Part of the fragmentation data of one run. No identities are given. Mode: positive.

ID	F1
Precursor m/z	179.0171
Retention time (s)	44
m/z,Int.
111.965,43
109.065,49
102.930,41
101.951,58
101.005,100

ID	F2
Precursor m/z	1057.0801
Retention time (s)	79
m/z,Int.
1044.039,4
997.514,11
958.613,9
958.175,8
949.441,8
945.985,10
944.986,11
944.002,100
942.138,10
909.920,11
862.967,22
845.666,10
807.010,6
788.202,15
775.076,15
772.623,14
765.690,14
655.910,15
645.791,15
644.764,8
637.814,11
624.707,15
537.344,8
509.354,8
496.029,16
465.867,14
391.746,27
209.111,15
141.024,15
136.076,53

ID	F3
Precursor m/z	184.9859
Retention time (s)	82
m/z,Int.
174.986,49
132.962,39
126.963,29
116.975,48
115.968,72
114.958,14
104.955,26
102.934,37
98.963,46
97.970,100
95.085,17
88.952,45
74.897,40
71.935,47

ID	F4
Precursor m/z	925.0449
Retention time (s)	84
m/z,Int.
925.039,5
923.015,36
922.133,7
922.004,100
920.623,4
803.969,5
789.979,16
678.987,7
677.975,9
677.238,4
659.967,4
627.984,4
565.968,8
534.960,5
518.716,4
500.987,5
431.682,4
431.438,4
418.987,5
369.372,4
350.982,4
342.923,4
341.921,4
340.289,4
332.967,4
299.930,8
277.928,4
256.980,6
236.954,6
230.914,4
229.935,7
229.908,5
215.969,5
156.970,5
139.019,4
107.963,5

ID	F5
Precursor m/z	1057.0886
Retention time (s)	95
m/z,Int.
997.059,32
979.123,29
978.998,16
947.882,14
945.020,31
944.961,27
944.478,21
944.239,37
943.985,100
928.587,16
798.088,26
692.740,26
679.172,29
598.507,53
461.935,26
360.865,5
300.055,46
236.164,44
139.048,40
136.075,40
72.892,50

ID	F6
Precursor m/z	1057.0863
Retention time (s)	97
m/z,Int.
1037.956,32
963.609,19
949.764,38
945.965,20
944.990,65
943.983,100
943.579,34
942.760,23
927.914,17
926.871,25
903.953,27
889.001,56
873.480,29
847.726,33
807.738,33
768.682,36
767.198,25
756.743,15
714.709,44
696.370,27
693.107,25
678.410,25
662.076,16
631.635,33
434.906,53
430.740,23
229.016,12
132.854,49

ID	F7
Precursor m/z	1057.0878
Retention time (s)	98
m/z,Int.
1039.912,19
1034.335,20
995.947,23
966.477,8
950.156,11
946.001,33
944.997,45
944.227,24
944.117,26
943.998,67
943.328,17
932.703,39
896.655,23
879.986,28
775.595,19
773.745,25
768.020,28
761.613,27
754.779,23
696.995,13
696.695,18
670.552,28
669.229,26
656.745,34
601.783,25
599.788,31
531.064,31
500.524,31
215.119,37
182.942,37
160.064,34
140.061,22
139.005,31
137.069,32
136.072,100
114.102,30

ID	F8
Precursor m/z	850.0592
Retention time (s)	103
m/z,Int.
832.663,6
815.773,13
810.024,24
809.028,17
808.983,32
807.999,100
806.675,10
806.448,27
788.050,29
763.669,13
613.193,34
566.641,16
548.790,29
441.986,7

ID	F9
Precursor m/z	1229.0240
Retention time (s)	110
m/z,Int.
1229.016,100
1124.463,38
1096.995,31
1073.014,22
1057.657,26
1007.203,26
1001.955,37
946.583,33
910.805,44
900.044,31
895.541,26
872.969,41
850.690,36
787.798,32
760.938,16
746.148,38
409.786,37
339.812,5
301.211,47
268.187,27
230.902,19
216.830,44

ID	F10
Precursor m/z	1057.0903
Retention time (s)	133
m/z,Int.
945.051,15
945.000,26
944.629,30
943.989,100
943.761,7
932.264,9
843.615,18
830.676,19
792.508,25
784.683,29
734.115,38
531.976,16
470.892,29
470.456,47
325.669,4
181.933,15
181.915,15
140.065,32
138.176,24
137.046,13
136.076,56
133.035,29
107.966,43
91.950,22

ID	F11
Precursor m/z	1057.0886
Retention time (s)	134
m/z,Int.
1039.983,17
1023.763,13
988.737,26
977.958,19
950.813,5
949.561,10
946.001,13
944.999,35
944.233,28
943.999,100
870.013,5
850.574,11
821.011,21
812.865,12
758.688,12
671.811,16
622.033,8
579.333,9
555.726,14
508.486,19
505.895,11
417.367,23
373.380,10
157.047,28
149.057,9
137.082,23
137.072,14
137.069,18
136.071,97
135.002,24
134.862,15
131.073,29
83.965,9

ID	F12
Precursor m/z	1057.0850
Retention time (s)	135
m/z,Int.
1016.295,12
947.442,11
946.021,16
945.972,19
945.015,21
943.991,100
943.311,11
938.994,9
926.503,10
907.763,12
897.979,15
887.584,23
879.922,16
875.676,18
774.305,20
772.307,18
733.664,25
718.029,18
688.332,17
686.699,25
682.574,20
673.753,17
652.687,18
631.481,9
622.733,16
577.950,11
456.864,13
397.007,16
306.259,19
301.219,20
232.757,13
208.073,23
189.235,21
137.111,17
136.074,80
132.985,19

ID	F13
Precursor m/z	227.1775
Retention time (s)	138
m/z,Int.
216.983,16
174.985,18
170.077,20
169.069,15
140.986,11
140.059,22
138.968,17
126.965,13
116.973,18
115.965,19
114.089,100
104.960,15
97.972,20

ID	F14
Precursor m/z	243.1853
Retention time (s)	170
m/z,Int.
199.125,18
196.120,24
187.904,17
184.166,16
178.921,19
172.092,17
169.066,17
168.087,15
167.046,24
161.005,19
152.071,16
151.057,18
143.912,9
132.046,19
125.046,16
124.124,15
123.118,59
122.963,14
121.101,31
118.063,14
105.033,17
102.092,100
101.953,19
95.089,13
93.074,23
78.880,9

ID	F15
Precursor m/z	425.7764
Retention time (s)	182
m/z,Int.
405.202,18
385.253,20
384.739,19
364.770,16
352.864,23
346.852,18
336.839,16
326.872,22
326.671,19
324.199,27
321.915,30
313.384,23
309.152,21
298.241,13
288.918,26
285.689,28
285.183,72
284.184,19
279.130,28
252.957,28
245.151,21
228.144,16
228.127,22
227.143,18
203.113,20
202.107,100
185.129,27
184.133,38
158.983,23
146.043,24
145.051,36
126.057,23
123.119,29
115.069,35
102.087,19
99.044,24

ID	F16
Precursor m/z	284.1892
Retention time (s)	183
m/z,Int.
245.144,10
234.948,12
229.121,15
203.113,31
202.106,100
200.187,18
195.225,12
188.122,10
184.090,14
162.998,11
162.075,13
146.059,12
146.040,12
145.089,11
145.050,86
143.095,24
140.143,10
130.986,13
127.038,14
126.055,16
124.124,11
123.114,49
122.128,14
116.107,12
115.069,13
115.022,10
113.020,13
106.953,15
105.871,16
101.020,22
100.049,17
99.044,38
99.003,11
95.085,14
93.921,11
88.016,12

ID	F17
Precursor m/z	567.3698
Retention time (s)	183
m/z,Int.
489.343,28
487.289,9
486.261,44
485.276,54
453.368,22
445.991,31
427.799,12
385.245,19
370.838,33
349.072,20
329.082,30
302.729,21
254.900,26
253.035,33
202.106,100
169.118,45
159.016,36
136.924,49
102.092,29

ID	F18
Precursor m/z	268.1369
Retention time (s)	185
m/z,Int.
268.135,12
238.088,22
237.093,23
230.068,9
229.078,8
228.959,8
220.079,22
219.082,28
218.078,9
215.096,9
208.213,8
193.085,8
192.092,16
191.127,8
191.084,100
190.986,9
190.115,10
190.076,31
189.069,18
185.123,8
181.104,8
179.082,10
177.060,9
174.224,9
156.977,9
147.910,12
145.053,8
123.954,7
121.061,8
118.091,10
116.108,14
108.042,12
98.977,10
93.072,8
92.055,9
52.984,9

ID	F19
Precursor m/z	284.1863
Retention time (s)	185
m/z,Int.
284.184,19
256.894,19
254.910,25
253.964,18
253.153,12
227.128,23
216.937,21
212.105,25
203.116,25
202.108,100
198.930,21
196.940,22
180.022,15
173.938,28
162.072,15
146.050,28
145.925,29
145.048,76
140.146,26
140.037,36
123.114,67
119.960,25
110.092,6
102.090,15
101.023,22
100.963,22

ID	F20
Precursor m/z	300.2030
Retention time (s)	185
m/z,Int.
284.181,28
246.147,35
228.140,18
228.110,13
226.927,39
224.082,24
216.122,76
203.107,52
202.109,94
194.029,38
193.137,35
186.945,21
184.101,26
176.099,29
159.070,54
145.050,45
142.054,21
126.050,32
124.129,40
123.117,84
115.037,36
114.975,11
112.993,38
103.098,39
102.092,100
101.025,32
97.946,28
95.083,45
92.057,28
67.058,11
47.947,32

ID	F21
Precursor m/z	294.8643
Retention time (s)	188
m/z,Int.
219.895,34
216.265,8
216.123,23
203.102,36
202.107,100
201.971,26
201.169,40
200.092,21
185.205,14
167.065,35
160.037,26
159.065,56
153.151,27
152.949,21
150.055,30
146.908,16
145.051,55
143.095,34
133.974,30
128.139,32
126.054,22
123.117,26
119.980,37
119.085,28
116.969,25
116.105,29
115.037,22
104.091,31
103.096,29
102.092,51
101.025,40
99.047,21
93.057,31
84.027,31
64.070,23

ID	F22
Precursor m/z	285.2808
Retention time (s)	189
m/z,Int.
253.764,14
252.122,24
252.090,68
251.099,29
227.137,35
225.102,40
224.092,81
223.079,23
216.130,31
215.102,33
215.078,38
208.064,26
204.983,33
202.101,28
198.948,13
198.112,34
198.083,34
197.074,29
181.923,39
179.079,53
176.094,32
173.023,27
172.978,25
171.192,36
170.085,36
170.054,30
163.042,25
152.022,29
142.070,43
134.054,12
113.069,12
106.065,100
106.012,29
102.092,34
84.879,26
69.008,24

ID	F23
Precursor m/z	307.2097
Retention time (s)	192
m/z,Int.
297.331,18
279.167,23
261.161,14
246.140,15
229.115,25
228.122,40
216.117,42
207.129,13
203.107,21
202.106,86
197.046,25
196.862,16
185.126,28
162.085,24
159.068,51
152.018,16
145.048,56
143.004,22
142.125,22
140.028,24
128.098,19
125.015,23
124.018,17
123.118,78
118.037,21
116.108,100
115.003,14
102.094,28
101.023,30
99.042,28
95.084,23
71.885,31
54.029,30
52.999,11

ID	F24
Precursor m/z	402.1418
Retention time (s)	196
m/z,Int.
304.103,12
290.877,8
282.884,12
271.100,26
270.096,100
251.771,14
226.145,6
226.112,7
226.035,6
225.093,19
224.096,44
219.131,15
217.100,7
210.075,19
207.109,11
168.965,10
159.119,14
130.161,23
111.939,4
110.977,15

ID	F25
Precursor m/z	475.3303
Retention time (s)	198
m/z,Int.
475.328,100
455.232,32
435.026,29
387.123,29
371.238,12
366.132,26
341.259,24
322.208,21
319.897,4
301.844,35
289.016,20
249.006,33
220.019,6
209.145,23
202.062,26
186.877,19
169.175,34
152.924,37

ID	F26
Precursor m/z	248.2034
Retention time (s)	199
m/z,Int.
238.879,4
149.084,4
148.085,9
147.081,100
146.067,7
145.068,5
135.045,4
132.058,47
131.977,5
131.048,12
128.064,10
120.093,4
119.084,17
118.073,7
117.072,12
115.054,6
114.132,4
109.046,5
108.052,8
107.049,55
103.124,4
91.056,17
84.109,4
51.982,5

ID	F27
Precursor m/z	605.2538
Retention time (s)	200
m/z,Int.
568.366,34
567.369,55
561.899,25
531.927,18
527.433,21
526.710,16
485.291,70
475.211,43
475.198,30
474.226,33
474.212,18
474.194,30
473.206,100
462.787,64
455.189,23
446.227,32
442.853,38
428.171,36
427.187,20
406.927,21
404.145,34
385.134,49
384.157,26
357.162,32
357.136,30
315.947,49
296.169,26
253.090,26
252.088,66
245.142,38
243.782,41
225.098,75
224.092,64
166.162,58
156.950,30
106.070,49

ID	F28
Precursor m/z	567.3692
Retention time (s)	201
m/z,Int.
567.362,62
565.273,34
495.164,26
486.296,58
485.368,33
485.329,30
485.286,50
474.819,23
445.261,39
434.997,46
429.358,39
425.827,25
422.756,35
417.685,45
370.353,40
365.321,34
364.857,44
341.267,37
341.233,48
332.844,35
330.991,28
308.831,37
296.930,30
288.989,30
286.174,38
285.185,41
252.871,27
247.920,30
246.141,49
245.145,34
209.167,100
202.111,50
166.162,53
165.921,34
152.947,50
123.109,37

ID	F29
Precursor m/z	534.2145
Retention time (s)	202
m/z,Int.
517.253,20
473.064,25
441.409,27
437.104,22
410.774,16
404.157,31
403.167,27
402.162,71
362.838,5
356.996,25
353.122,34
349.124,27
319.868,16
257.098,25
254.761,11
252.083,67
249.207,29
228.736,16
225.096,40
224.145,32
224.094,100
222.930,19
204.964,31
175.917,29
166.001,25
146.110,27
134.054,29
106.064,59

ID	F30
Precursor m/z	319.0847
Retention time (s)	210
m/z,Int.
277.024,26
276.013,19
275.022,16
274.016,29
272.007,26
261.054,17
256.011,19
245.154,17
239.143,19
216.121,17
200.895,23
197.063,10
194.087,20
181.931,16
181.043,21
170.181,15
168.968,24
168.030,21
167.074,18
164.938,12
158.025,22
156.028,21
155.027,100
147.983,17
145.051,20
138.994,23
125.011,20
123.120,22
105.072,17
99.042,19
90.934,21

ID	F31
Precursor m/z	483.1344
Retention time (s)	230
m/z,Int.
467.229,27
435.106,25
388.106,27
379.117,40
361.092,25
349.087,25
311.080,28
296.977,30
295.097,31
283.094,28
269.067,25
263.074,25
258.046,27
257.040,30
252.090,28
245.145,25
239.066,25
238.061,33
235.082,27
233.062,27
228.083,28
222.200,36
207.040,28
199.079,25
195.030,50
181.066,29
175.036,44
167.036,27
164.011,27
161.069,27
154.021,42
153.018,45
149.021,45
147.044,29
137.060,100
48.013,29

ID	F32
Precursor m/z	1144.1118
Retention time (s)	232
m/z,Int.
1135.876,13
990.056,14
966.173,14
954.830,10
945.033,12
944.007,14
943.960,11
931.062,17
916.580,20
892.088,10
868.621,13
859.599,15
855.630,20
846.346,17
840.970,10
819.095,13
804.634,16
780.941,10
726.221,15
716.907,21
714.783,9
703.963,14
656.923,9
632.900,20
602.721,13
601.065,13
598.058,12
593.778,18
514.896,20
508.813,12
413.193,25
402.178,20
362.992,7
224.103,19
223.091,100
156.140,23

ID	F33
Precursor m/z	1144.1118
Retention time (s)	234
m/z,Int.
1070.114,29
1004.116,24
980.567,10
972.029,25
950.567,9
944.924,17
943.997,36
943.921,26
916.309,31
845.751,34
833.875,4
825.413,38
807.358,28
794.813,35
759.615,24
757.367,32
756.475,27
737.820,24
637.752,24
613.149,23
605.808,25
520.172,48
512.934,34
432.146,33
409.158,13
280.189,29
228.095,27
225.147,19
224.096,76
223.097,100
57.063,10

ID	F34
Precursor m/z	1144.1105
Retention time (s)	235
m/z,Int.
995.494,19
979.689,12
977.746,27
968.198,7
948.408,13
946.001,12
943.998,27
922.876,17
897.310,11
895.820,23
889.956,7
885.781,17
881.356,15
828.395,29
818.697,14
807.612,12
805.674,15
770.106,14
756.666,13
751.725,11
750.498,17
732.742,10
727.740,15
710.734,7
685.290,5
669.269,18
637.792,23
618.246,20
605.186,4
532.592,14
326.052,12
224.097,23
223.093,100
220.243,4
107.968,17

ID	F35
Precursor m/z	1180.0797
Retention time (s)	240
m/z,Int.
1014.486,7
1011.812,4
1011.585,3
955.661,8
946.031,5
945.052,7
944.948,6
944.017,19
943.973,15
929.302,10
922.954,8
900.533,6
884.709,5
873.803,8
837.120,5
827.628,12
795.863,6
793.002,5
783.491,5
766.514,18
706.443,9
701.700,8
682.708,7
598.716,6
507.194,8
507.051,4
506.580,5
499.340,3
415.807,6
405.851,8
403.473,5
403.389,8
299.128,10
262.075,12
260.067,23
259.057,100

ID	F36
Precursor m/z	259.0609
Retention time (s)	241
m/z,Int.
245.046,39
243.027,10
239.066,10
234.951,12
230.024,40
229.016,10
224.144,12
217.067,9
217.044,14
216.941,10
211.072,11
210.080,100
209.068,23
202.110,11
202.031,21
198.930,10
195.064,8
188.027,9
185.120,9
183.076,9
182.085,10
181.070,13
179.062,10
173.009,11
168.069,12
167.056,10
160.881,14
159.101,14
157.833,10
155.073,13
146.946,13
125.016,19
100.947,9
93.911,12
82.969,13
75.997,14

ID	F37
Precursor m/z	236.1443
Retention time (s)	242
m/z,Int.
216.938,23
181.113,31
160.906,25
149.026,22
144.032,18
143.125,41
142.120,100
137.050,35
136.980,38
136.054,26
126.023,30
124.113,49
121.028,28
120.952,33

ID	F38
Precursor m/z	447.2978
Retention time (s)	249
m/z,Int.
447.294,100
445.248,11
438.962,14
431.236,16
407.180,14
405.226,11
341.233,12
320.221,14
294.080,8
208.972,21
190.884,22
140.000,15
137.062,20

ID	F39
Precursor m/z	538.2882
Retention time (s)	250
m/z,Int.
536.371,18
502.262,61
500.232,17
487.271,21
485.250,42
484.247,47
460.508,21
450.053,20
424.149,34
415.271,19
413.267,21
396.271,18
396.243,18
378.251,18
360.229,25
359.236,19
339.966,30
337.255,22
337.041,31
330.275,21
330.047,20
322.104,23
321.979,19
267.171,18
260.101,22
257.191,18
255.114,19
227.137,21
223.091,18
195.120,21
184.112,18
165.122,21
164.042,21
148.001,100
106.974,20
96.016,24

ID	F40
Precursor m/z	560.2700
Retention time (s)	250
m/z,Int.
558.390,47
558.253,76
555.225,67
554.266,69
554.233,69
542.247,64
541.212,31
540.245,36
525.748,86
520.549,74
520.227,47
505.090,31
504.227,62
503.598,41
503.392,52
488.183,34
472.013,64
468.065,62
443.059,93
441.000,66
440.028,40
432.122,38
426.998,100
393.213,48
365.017,71
358.258,57
357.068,67
338.247,67
337.267,57
321.123,71
310.972,40
301.091,72
269.176,96
224.023,84
180.076,53
154.902,66

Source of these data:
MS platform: maXis
Sample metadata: extract: methanol; run type: standard; dose: 10 µM
Study: NIH Pharmacologically Active Library
